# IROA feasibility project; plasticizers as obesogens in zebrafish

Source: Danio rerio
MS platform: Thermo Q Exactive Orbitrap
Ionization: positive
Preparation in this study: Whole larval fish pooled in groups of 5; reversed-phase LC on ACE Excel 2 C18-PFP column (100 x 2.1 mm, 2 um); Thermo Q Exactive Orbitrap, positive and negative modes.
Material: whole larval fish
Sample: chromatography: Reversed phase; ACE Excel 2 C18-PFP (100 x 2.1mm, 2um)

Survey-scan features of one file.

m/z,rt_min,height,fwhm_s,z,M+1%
387.274,11.01,5.9e4,4,-,-
88.076,11.02,1.6e5,244,-,-
83.517,11.02,6.6e4,2,-,-
369.189,11.03,5.2e4,3,1,18
261.109,11.06,2.8e5,3,1,15
239.127,11.06,1.1e5,3,1,15
73.532,11.06,7.2e4,4,-,-
163.075,11.06,6.8e4,3,-,-
341.157,11.06,5.5e4,3,1,19
89.507,11.06,1.4e5,3,-,-
163.039,11.07,1.1e5,2,-,-
195.065,11.07,6.3e4,2,-,-
353.228,11.08,3.2e5,2,1,20
205.614,11.08,2.9e5,3,2,26
295.227,11.08,2.4e5,2,1,19
322.186,11.08,7.3e4,2,-,-
348.274,11.08,5.3e4,2,-,-
313.236,11.08,3.2e5,2,1,20
226.127,11.08,1.4e5,2,2,29
102.063,11.08,7.3e4,2,-,-
99.014,11.08,4.9e4,13,-,-
343.114,11.08,4.6e4,3,-,-
385.183,11.09,1.5e5,3,1,21
73.532,11.09,6.5e4,12,-,-
387.274,11.09,6.2e4,4,-,-
427.264,11.10,3.7e5,4,1,26
405.285,11.10,1.8e5,4,1,24
222.119,11.10,7.5e4,4,2,34
111.522,11.10,6.1e4,32,-,-
192.138,11.10,1.4e5,2,1,13
195.174,11.11,2.9e5,2,1,14
235.166,11.11,2.3e5,2,1,14
177.164,11.11,1.7e5,2,1,13
90.506,11.11,6.1e4,2,-,-
199.169,11.12,9.5e4,2,1,17
181.086,11.12,8.7e4,4,-,-
293.171,11.12,8.7e4,5,1,21
237.145,11.12,7.0e4,4,-,-
616.460,11.12,6.8e4,5,1,33
151.148,11.13,1.0e5,2,1,12
215.163,11.13,7.3e4,2,-,-
82.022,11.13,1.5e5,4,-,-
169.159,11.13,7.8e4,3,1,12
197.153,11.13,5.5e4,4,-,-
90.507,11.14,6.9e4,10,-,-
82.022,11.15,1.5e5,3,-,-
90.550,11.15,5.7e4,3,-,-
89.507,11.15,1.4e5,7,-,-
311.146,11.15,1.2e5,3,1,14
253.081,11.15,7.0e4,2,-,-
83.517,11.15,6.3e4,9,-,-
160.527,11.16,1.0e5,2,2,18
181.041,11.16,2.4e5,3,2,21
224.063,11.16,8.1e4,3,-,-
225.059,11.16,4.9e4,3,-,-
169.533,11.17,9.8e4,3,2,21
157.122,11.18,5.5e4,9,-,-
171.138,11.18,8.5e4,6,1,15
172.169,11.19,3.3e5,3,1,14
178.035,11.19,1.0e5,3,-,-
312.141,11.19,7.8e4,3,1,18
179.070,11.19,5.3e4,2,-,-
160.034,11.19,4.7e4,2,-,-
318.130,11.19,2.6e5,2,1,17
341.157,11.19,7.0e4,3,1,18
149.521,11.19,5.6e4,3,-,-
293.171,11.20,1.2e5,3,1,17
271.190,11.20,5.2e4,3,-,-
369.189,11.20,9.2e4,3,1,20
102.007,11.20,8.4e4,8,-,-
83.517,11.20,6.7e4,3,-,-
155.106,11.23,1.4e5,4,1,11
82.022,11.24,1.5e5,6,-,-
83.517,11.24,5.7e4,3,-,-
131.533,11.25,5.9e4,5,-,-
109.522,11.26,1.1e5,135,-,-
103.037,11.26,5.6e4,23,-,-
237.146,11.27,3.3e5,3,1,13
197.153,11.27,1.7e5,3,1,14
215.163,11.28,3.4e5,3,1,12
89.507,11.28,1.3e5,3,-,-
168.085,11.28,7.5e4,3,-,-
83.517,11.29,5.4e4,2,-,-
149.521,11.29,4.6e4,2,-,-
312.141,11.30,6.7e4,2,-,-
201.112,11.30,5.2e4,5,-,-
178.035,11.30,1.0e5,2,-,-
90.506,11.30,5.5e4,2,-,-
89.507,11.31,1.2e5,1,-,-
82.022,11.32,1.5e5,2,-,-
102.061,11.32,8.0e4,11,-,-
73.532,11.33,6.1e4,8,-,-
82.022,11.33,1.4e5,2,-,-
266.152,11.33,7.3e4,11,-,-
102.063,11.34,6.5e4,1,-,-
89.507,11.35,1.2e5,1,-,-
223.096,11.35,4.9e4,3,-,-
90.507,11.36,6.2e4,2,-,-
268.187,11.36,5.9e4,11,-,-
166.097,11.36,2.1e5,111,1,9
169.122,11.36,8.6e4,3,1,13
281.171,11.36,6.9e4,5,1,18
102.008,11.38,6.0e4,3,-,-
89.507,11.40,1.2e5,3,-,-
215.163,11.40,7.1e4,2,-,-
331.248,11.40,6.4e4,3,1,19
205.179,11.40,8.7e4,2,1,14
369.189,11.40,6.6e4,2,-,-
273.253,11.40,5.7e4,1,-,-
102.074,11.41,4.9e4,27,-,-
74.060,11.41,3.8e5,209,-,-
353.229,11.41,5.3e4,1,-,-
142.525,11.41,8.9e4,2,-,-
225.195,11.42,2.5e5,2,1,13
345.112,11.42,1.3e5,3,1,20
181.122,11.42,1.1e5,3,-,-
147.025,11.42,6.3e4,2,-,-
90.507,11.42,5.3e4,4,-,-
132.540,11.42,5.2e4,2,-,-
157.553,11.42,4.8e4,2,-,-
145.530,11.42,3.7e5,3,-,-
223.096,11.42,3.0e5,2,1,13
77.038,11.42,2.1e5,1,-,-
249.563,11.42,1.4e5,2,2,29
165.863,11.42,1.1e5,2,-,-
133.520,11.42,1.0e5,3,-,-
330.076,11.42,7.3e4,3,-,-
121.078,11.42,6.2e4,2,-,-
856.326,11.42,6.1e4,1,-,-
156.030,11.42,5.3e4,2,-,-
111.080,11.42,5.2e4,6,-,-
149.023,11.42,4.0e5,2,1,11
152.552,11.42,2.7e5,3,2,16
597.216,11.42,2.1e5,2,1,39
91.054,11.42,2.1e5,2,-,-
232.058,11.42,1.9e5,2,-,-
569.218,11.42,1.6e5,2,1,24
148.076,11.42,1.5e5,2,-,-
151.533,11.42,1.4e5,1,-,-
89.507,11.42,1.4e5,1,-,-
79.054,11.42,1.0e5,2,-,-
361.613,11.42,9.5e4,2,2,71
156.071,11.42,8.9e4,2,-,-
124.515,11.42,8.8e4,2,-,-
884.331,11.42,8.4e4,2,1,24
104.062,11.42,6.8e4,2,-,-
878.309,11.42,6.3e4,1,-,-
304.094,11.42,5.4e4,2,-,-
160.539,11.42,5.0e4,1,-,-
307.059,11.42,4.7e4,1,-,-
146.060,11.43,3.9e5,4,1,10
107.049,11.43,2.5e5,2,-,-
185.060,11.43,2.0e5,2,2,24
192.065,11.43,1.9e5,2,-,-
190.086,11.43,1.9e5,2,-,-
289.049,11.43,1.7e5,3,1,9
333.583,11.43,1.7e5,2,2,45
123.033,11.43,1.7e5,3,-,-
141.044,11.43,1.6e5,3,-,-
834.346,11.43,1.4e5,2,1,47
389.645,11.43,1.1e5,1,-,-
386.138,11.43,7.5e4,3,-,-
862.346,11.43,7.0e4,1,-,-
550.242,11.43,6.3e4,1,2,56
135.558,11.43,5.7e4,2,-,-
205.573,11.43,5.3e4,2,-,-
369.112,11.43,5.2e4,2,-,-
417.677,11.43,5.3e4,1,-,-
144.563,11.44,1.9e5,3,-,-
257.081,11.44,8.5e4,2,-,-
97.076,11.44,7.1e4,242,-,-
169.094,11.44,6.5e4,2,-,-
413.101,11.44,5.0e4,2,-,-
98.096,11.44,4.9e4,3,-,-
144.048,11.44,1.4e5,3,-,-
74.023,11.44,5.4e4,2,-,-
186.054,11.44,8.8e4,3,-,-
636.224,11.44,6.6e4,1,-,-
118.065,11.45,2.1e5,4,-,-
226.559,11.45,2.1e5,2,2,31
614.245,11.45,1.9e5,1,1,35
99.044,11.45,4.8e4,2,-,-
248.555,11.45,2.0e5,2,-,-
171.137,11.45,1.0e5,4,-,-
317.195,11.45,9.5e4,2,-,-
170.059,11.45,6.0e4,2,-,-
608.224,11.45,5.3e4,1,-,-
187.087,11.45,2.1e5,2,-,-
653.257,11.45,1.5e5,2,1,37
339.176,11.45,8.0e4,2,-,-
204.566,11.45,7.8e4,1,-,-
84.057,11.45,6.5e4,4,-,-
74.023,11.45,6.2e4,2,-,-
311.182,11.45,5.0e4,2,-,-
675.237,11.45,5.0e4,1,-,-
328.060,11.46,2.3e5,2,-,-
343.106,11.46,1.6e5,2,1,25
144.081,11.46,1.3e5,3,-,-
147.068,11.46,1.1e5,3,-,-
89.507,11.46,1.0e5,2,-,-
